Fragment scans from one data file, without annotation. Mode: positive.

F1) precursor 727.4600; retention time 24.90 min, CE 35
641.3106 999
641.2999 537

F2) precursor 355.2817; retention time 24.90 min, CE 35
285.0178 999
284.9975 554
331.9265 220
286.0186 191
331.9010 133
268.9858 113
285.9974 109
327.2117 67
268.9674 65
299.1727 59

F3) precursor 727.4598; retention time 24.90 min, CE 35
727.4133 999

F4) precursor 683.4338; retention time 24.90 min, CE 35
597.2915 999

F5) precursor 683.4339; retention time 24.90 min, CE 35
597.2700 999

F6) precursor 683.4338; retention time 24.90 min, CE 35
597.2898 999
419.2405 377
557.3172 348
557.2623 239
419.2041 226
331.1830 180
435.2360 165
463.2697 158
611.3684 158
271.1590 129

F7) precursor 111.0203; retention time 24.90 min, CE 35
111.0209 999
109.0200 35
100.0122 29
97.0100 10
78.9994 10
88.0039 10

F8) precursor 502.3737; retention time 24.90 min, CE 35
485.3214 999
359.2184 113
486.3700 47
360.2220 24
299.0704 22
291.2401 21

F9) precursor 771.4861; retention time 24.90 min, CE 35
771.4013 999

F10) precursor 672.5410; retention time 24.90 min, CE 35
529.3732 999
655.5136 474
459.2797 319
530.3765 161
403.2325 149
656.5172 88
335.2580 36
460.2833 34
291.2318 30

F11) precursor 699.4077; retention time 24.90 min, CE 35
613.3263 999
573.4243 843
613.2626 622
331.1970 462
573.3676 429
614.3311 61

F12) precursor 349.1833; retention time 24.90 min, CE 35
349.1832 999
340.2091 244
305.1572 147
328.1900 112
224.1281 102
232.9854 101
261.2213 93
340.7108 83
326.8315 70
333.2998 48

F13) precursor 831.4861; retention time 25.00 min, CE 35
354.9959 999

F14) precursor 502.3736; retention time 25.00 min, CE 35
485.3668 999
485.4017 56
299.0707 27
359.2185 24

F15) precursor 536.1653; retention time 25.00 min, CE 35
519.1107 999
504.1291 461
281.0591 444
504.0807 297
520.1616 297
281.0392 229
520.1107 193
300.0713 185
299.0486 126
300.0489 99

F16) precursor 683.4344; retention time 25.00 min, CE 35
597.3027 999
597.2634 982
331.1058 492

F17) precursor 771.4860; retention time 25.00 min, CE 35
685.3590 999
686.3824 848
685.3026 813

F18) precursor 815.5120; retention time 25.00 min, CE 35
729.3141 999
729.2797 750

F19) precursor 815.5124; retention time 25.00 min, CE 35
815.4488 999

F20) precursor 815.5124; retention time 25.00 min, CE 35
729.4245 999

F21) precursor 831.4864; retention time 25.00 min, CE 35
355.0717 999
705.2502 771
311.2382 758

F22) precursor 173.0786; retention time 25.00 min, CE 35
131.9328 999
154.1266 402
132.0838 224
149.9441 185
132.9330 144
151.0279 137
145.1047 120
131.0885 102
130.9357 60
117.0722 52

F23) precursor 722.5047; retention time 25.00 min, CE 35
705.5135 999
706.5164 174
291.2400 123
706.4379 113
579.3631 79
335.2685 67
291.2192 65
705.5736 59
579.3042 54
661.4833 49

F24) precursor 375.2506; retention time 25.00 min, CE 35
249.1162 999
249.0996 479
306.9037 181
296.1345 137
306.8814 104
250.1200 85
296.1134 79
331.1814 59
248.1069 56
328.2387 47

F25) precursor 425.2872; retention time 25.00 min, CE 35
365.2057 999
407.3516 983
281.1802 760
407.3163 665
365.1763 573
239.1547 466
408.3553 400
281.1604 381
345.1373 357
299.1917 294

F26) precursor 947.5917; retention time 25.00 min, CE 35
947.5906 999
861.4810 32
683.3815 7

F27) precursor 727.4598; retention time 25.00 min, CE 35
727.3915 999

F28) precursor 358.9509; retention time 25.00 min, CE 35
165.0941 999
209.1219 437
121.0665 403
133.0880 314
209.1092 186
271.1615 137
177.1157 133
315.1898 123
292.0253 117
224.0347 102

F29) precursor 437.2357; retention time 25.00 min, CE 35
437.2356 999
421.3520 282
239.1489 132
421.3167 49
368.9605 32
288.9218 25
391.3416 22
393.2097 20
324.1779 18
329.6886 16

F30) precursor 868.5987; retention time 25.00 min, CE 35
851.5723 999
305.2475 220
852.5759 200
611.4633 142
349.2734 97
711.4162 91
612.4676 60
807.5461 55
613.4812 52
728.4628 52

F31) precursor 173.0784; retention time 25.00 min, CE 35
131.9304 999
149.9411 193
132.0814 189
151.0249 120
145.1018 117
155.0807 112
131.0861 99
132.9295 76
145.0652 49
169.0350 45

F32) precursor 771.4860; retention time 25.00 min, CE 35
771.4237 999

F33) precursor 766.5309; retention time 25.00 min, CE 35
750.5464 999
291.2400 779
750.4603 645
291.2193 403
623.3928 387
335.2685 386
705.5137 278
623.3270 262
335.2427 214
705.4339 199

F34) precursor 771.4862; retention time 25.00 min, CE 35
771.4405 999

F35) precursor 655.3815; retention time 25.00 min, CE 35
529.3955 999
529.3445 658
569.2967 522
569.2407 324
485.3658 141
570.3015 63
391.1844 56
485.3217 45
178.2311 24

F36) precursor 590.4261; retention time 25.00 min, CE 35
573.4247 999
573.4693 57
291.2401 57
447.2760 42
291.2194 32
335.2686 28

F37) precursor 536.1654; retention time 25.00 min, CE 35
504.1292 999
281.0591 939
520.1615 648
504.0807 646
520.1108 430
300.0712 392
281.0392 333
300.0487 204
415.0517 188
282.0598 134

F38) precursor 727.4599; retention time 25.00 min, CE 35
727.4405 999

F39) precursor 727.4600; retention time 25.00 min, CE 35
641.3454 999

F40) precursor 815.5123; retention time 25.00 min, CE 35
815.4660 999

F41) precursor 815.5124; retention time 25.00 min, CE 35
815.4745 999
814.6712 8

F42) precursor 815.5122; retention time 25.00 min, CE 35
815.4740 999

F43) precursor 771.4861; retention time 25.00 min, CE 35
771.4189 999

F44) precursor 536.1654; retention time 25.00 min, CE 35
519.1602 999
504.1293 297
281.0592 291
299.0705 234
520.1616 198
520.1108 132
504.0808 123
300.0714 111
281.0392 92
519.1987 59

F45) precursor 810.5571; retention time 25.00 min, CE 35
794.5763 999
291.2401 816
794.4830 732
291.2194 450
335.2685 361
667.4221 359
749.5436 286
667.3501 262
335.2429 213
749.4572 213

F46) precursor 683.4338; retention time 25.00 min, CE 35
683.4158 999

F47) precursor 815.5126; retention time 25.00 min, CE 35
815.4945 999

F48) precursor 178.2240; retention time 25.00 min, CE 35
137.9262 999
155.9374 712
137.9674 682
150.0950 140
155.0041 109
89.0612 102
109.9703 99
121.0307 92
151.0900 48
136.0783 44

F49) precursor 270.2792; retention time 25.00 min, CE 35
158.1539 999
165.0909 97
121.0648 59
159.1573 58
213.0106 52
254.1386 47
209.1172 40
89.0596 25
211.1696 25
130.0497 24

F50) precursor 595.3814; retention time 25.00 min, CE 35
469.1874 999
331.1258 977
509.2292 727
509.2150 641

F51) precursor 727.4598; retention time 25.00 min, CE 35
641.2741 999

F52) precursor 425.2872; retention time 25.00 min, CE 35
365.2059 999
407.3516 881
407.3165 622
365.1764 557
281.1801 430
408.3546 361
224.0347 307
239.1549 292
281.1603 237
345.1377 209

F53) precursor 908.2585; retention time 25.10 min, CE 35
429.0886 999
647.5009 822
430.0894 732
355.0699 638
431.0863 631
359.0285 539
648.5039 421
356.0707 359
360.0289 292
771.4863 267

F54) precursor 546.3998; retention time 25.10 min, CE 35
529.3007 999
530.2751 182
403.1708 78

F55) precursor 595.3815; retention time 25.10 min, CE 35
509.2055 999
469.1880 587
375.2020 95
331.1097 81
331.1789 80
243.1273 51

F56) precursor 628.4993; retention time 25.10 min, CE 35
415.2536 999
485.3469 309
611.4865 142
416.2568 112
341.3049 107
359.2062 55
486.3504 49
342.3083 42
371.2274 37
327.2012 32

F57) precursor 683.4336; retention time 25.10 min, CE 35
597.2791 999
419.1648 93

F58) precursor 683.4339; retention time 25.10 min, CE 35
597.3018 999
597.3280 950
665.4123 378
271.1299 349

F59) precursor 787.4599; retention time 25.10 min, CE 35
701.2303 999
505.3197 923

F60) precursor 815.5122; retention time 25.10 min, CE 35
729.3894 999
